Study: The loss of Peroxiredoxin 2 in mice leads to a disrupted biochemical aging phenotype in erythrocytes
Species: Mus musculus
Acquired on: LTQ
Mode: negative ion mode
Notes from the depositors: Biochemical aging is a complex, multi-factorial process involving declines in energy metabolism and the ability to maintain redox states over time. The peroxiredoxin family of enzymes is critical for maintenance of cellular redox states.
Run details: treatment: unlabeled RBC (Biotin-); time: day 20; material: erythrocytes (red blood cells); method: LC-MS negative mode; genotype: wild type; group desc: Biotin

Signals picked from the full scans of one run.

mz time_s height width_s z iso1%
337.9 307 3.8e4 2 - -
341.2 307 2.2e4 2 - -
277.1 307 6.2e5 2 1 17
338.7 307 2.6e5 2 - -
194.1 307 4.3e4 2 - -
353.2 308 1.6e4 2 1 36
249.2 308 2.7e5 2 1 19
310.8 308 2.6e5 2 1 13
149.2 308 5.9e4 2 - -
263.2 309 3.0e4 2 1 23
742.2 309 6.7e4 2 1 41
362.8 310 3.4e4 3 - -
317.2 310 3.8e5 1 - -
367.3 310 7.0e4 2 1 24
378.5 310 3.6e4 2 1 26
266.4 310 1.9e4 2 - -
290.2 311 1.8e4 2 - -
402.2 312 2.6e4 3 - -
222.4 312 2.9e4 2 - -
320.4 312 1.7e4 2 - -
381.3 313 3.1e5 2 1 22
199.2 313 3.1e5 2 1 14
646.2 314 7.8e4 2 - -
235.2 314 3.7e4 2 1 19
295.3 314 2.0e4 5 - -
456.5 315 4.3e5 2 1 22
395.4 315 3.6e4 3 - -
387.1 315 1.7e4 2 - -
760.4 315 1.6e4 2 1 42
478.1 315 1.6e4 3 - -
412.9 315 1.0e5 3 1 27
453.2 315 3.4e4 2 1 49
106.3 315 3.4e4 7 - -
455.4 315 2.9e4 2 - -
417.2 315 2.5e4 3 - -
371.1 315 2.1e4 3 - -
474.4 315 1.6e4 3 - -
297.3 316 1.1e5 3 1 20
265.2 316 4.5e4 2 1 19
419.1 316 3.2e4 2 - -
357.0 316 3.2e4 2 - -
250.4 316 3.1e4 2 - -
397.3 316 2.9e4 2 - -
254.6 316 2.1e4 14 - -
791.9 316 1.8e4 2 - -
396.5 316 1.7e4 3 - -
225.2 316 5.1e4 2 1 20
175.1 316 2.4e4 25 - -
238.5 317 1.9e4 2 - -
286.3 317 1.8e4 1 1 27
426.9 317 1.0e6 1 1 33
258.9 317 4.2e5 2 1 11
426.2 317 3.3e5 2 - -
328.2 317 6.4e4 2 - -
475.5 317 4.4e4 2 - -
113.1 317 3.2e4 78 - -
329.3 317 3.0e4 5 - -
273.1 317 2.2e4 2 - -
537.5 317 2.0e4 3 - -
272.3 317 1.8e4 2 - -
831.9 317 1.6e4 5 - -
811.4 317 1.6e4 2 - -
213.2 318 2.7e7 2 1 14
387.1 318 2.6e4 2 - -
425.3 318 2.4e4 4 - -
439.3 318 2.2e4 5 - -
274.2 318 2.2e4 3 - -
325.7 318 2.0e4 3 - -
495.5 318 1.8e4 2 - -
342.4 318 1.6e4 3 - -
277.2 318 2.4e5 3 1 19
338.9 318 2.1e5 2 1 18
299.3 318 1.7e5 2 - -
310.3 318 6.2e4 2 - -
198.1 318 4.0e4 25 - -
267.2 318 2.1e4 2 - -
399.1 318 4.7e4 2 1 28
338.0 318 3.1e4 2 - -
460.4 318 3.0e4 2 - -
409.3 319 7.3e4 3 1 27
359.2 319 4.9e4 2 1 28
383.1 319 3.9e4 2 - -
309.2 319 2.1e4 2 - -
459.3 319 1.8e4 3 - -
385.2 319 1.3e5 2 1 24
275.2 319 1.9e4 4 - -
413.3 319 1.8e4 3 - -
233.2 319 1.7e4 4 - -
311.2 319 2.2e5 2 1 17
372.8 319 8.3e4 2 1 24
324.3 319 4.4e4 2 - -
831.5 320 1.7e4 5 - -
508.5 320 1.4e5 2 - -
239.3 320 3.0e4 2 - -
254.4 321 1.4e7 2 1 14
253.5 321 4.4e6 2 - -
252.6 321 9.3e5 2 - -
509.3 321 5.8e5 2 - -
508.3 321 2.6e5 2 - -
251.5 321 1.9e5 2 - -
300.2 321 1.9e5 2 - -
299.1 321 1.1e5 2 - -
808.4 321 9.4e4 13 1 47
421.3 321 8.9e4 2 1 37
507.3 321 8.1e4 3 - -
506.4 321 4.9e4 2 - -
249.3 321 3.7e4 2 - -
250.5 321 3.5e4 2 - -
321.3 321 3.4e4 3 - -
243.2 321 3.2e4 2 - -
512.3 321 1.9e4 3 - -
322.5 321 1.6e4 4 - -
291.3 321 1.9e5 2 1 23
352.8 321 1.6e5 2 - -
482.1 321 5.6e4 2 1 28
481.3 321 4.2e4 2 - -
352.1 321 2.9e4 3 - -
480.4 321 1.8e4 3 - -
436.6 321 1.6e4 2 - -
227.3 321 1.8e6 2 1 13
273.0 321 3.1e4 2 - -
338.4 321 2.7e4 2 - -
354.3 321 1.6e4 4 - -
277.2 322 2.9e5 2 1 19
455.3 322 2.1e4 3 - -
217.1 322 1.7e4 1 - -
301.3 322 2.8e5 1 1 22
325.2 322 3.1e5 2 1 24
386.7 322 9.5e4 1 - -
323.3 322 2.0e4 2 - -
568.2 323 9.4e4 2 1 31
293.3 323 4.2e4 4 1 27
373.3 323 1.6e4 4 - -
544.2 323 2.1e5 1 1 23
453.3 323 2.6e4 2 - -
457.3 323 1.6e4 4 1 47
619.3 324 7.2e4 1 1 39
520.1 324 1.8e4 1 - -
521.1 324 1.6e4 2 - -
253.3 324 6.7e5 2 - -
429.3 324 3.5e4 1 - -
489.3 324 2.9e4 1 - -
101.2 324 2.1e4 40 - -
355.1 324 2.0e4 6 - -
305.3 324 1.1e5 3 1 25
270.4 324 4.8e4 1 - -
271.3 324 4.4e4 3 1 23
531.3 324 2.1e4 2 1 48
653.3 324 1.9e4 1 1 42
418.3 325 1.7e4 2 - -
398.6 325 1.6e4 3 - -
241.3 325 8.1e5 2 1 16
327.2 325 3.8e5 1 1 25
570.3 325 2.5e4 3 - -
303.3 325 1.9e6 2 1 25
481.3 325 3.6e5 2 1 37
349.3 325 5.8e4 2 1 24
348.4 325 3.1e4 2 - -
582.3 325 2.1e4 2 - -
636.5 325 2.1e4 3 - -
793.9 325 1.9e4 5 - -
279.3 326 2.4e6 2 1 21
339.3 326 1.6e5 2 1 20
394.3 326 7.2e4 2 - -
582.9 326 5.7e4 1 1 38
606.8 326 4.8e4 2 - -
559.6 326 4.2e4 12 - -
343.2 326 3.8e4 3 - -
396.4 326 3.4e4 2 - -
400.7 326 3.2e4 3 - -
439.3 326 2.8e4 2 - -
558.8 326 2.7e4 2 - -
315.3 326 1.7e4 2 - -
267.3 327 1.3e5 2 1 23
471.4 327 2.0e4 2 - -
405.5 327 2.0e4 16 - -
337.4 327 1.7e4 2 - -
329.3 327 1.4e5 1 1 25
378.3 327 1.6e4 5 - -
346.4 328 8.6e4 16 - -
288.9 328 3.2e4 1 - -
380.7 328 3.1e4 3 - -
286.5 328 9.6e5 2 1 16
489.3 328 2.5e5 1 1 33
285.5 328 1.9e5 1 - -
284.4 328 6.1e4 2 - -
381.5 328 1.7e4 6 - -
305.4 328 2.4e5 2 1 21
221.2 328 7.2e4 2 1 15
522.2 328 3.8e4 2 1 36
229.3 328 2.6e4 2 - -
375.1 328 1.6e4 3 - -
511.0 329 5.9e5 1 1 19
300.3 329 3.8e4 2 - -
560.7 329 3.3e4 4 - -
402.4 329 3.3e4 3 - -
792.6 329 2.1e4 2 - -
367.4 329 1.7e4 6 - -
255.3 329 9.8e6 2 1 15
473.4 329 1.5e6 2 1 29
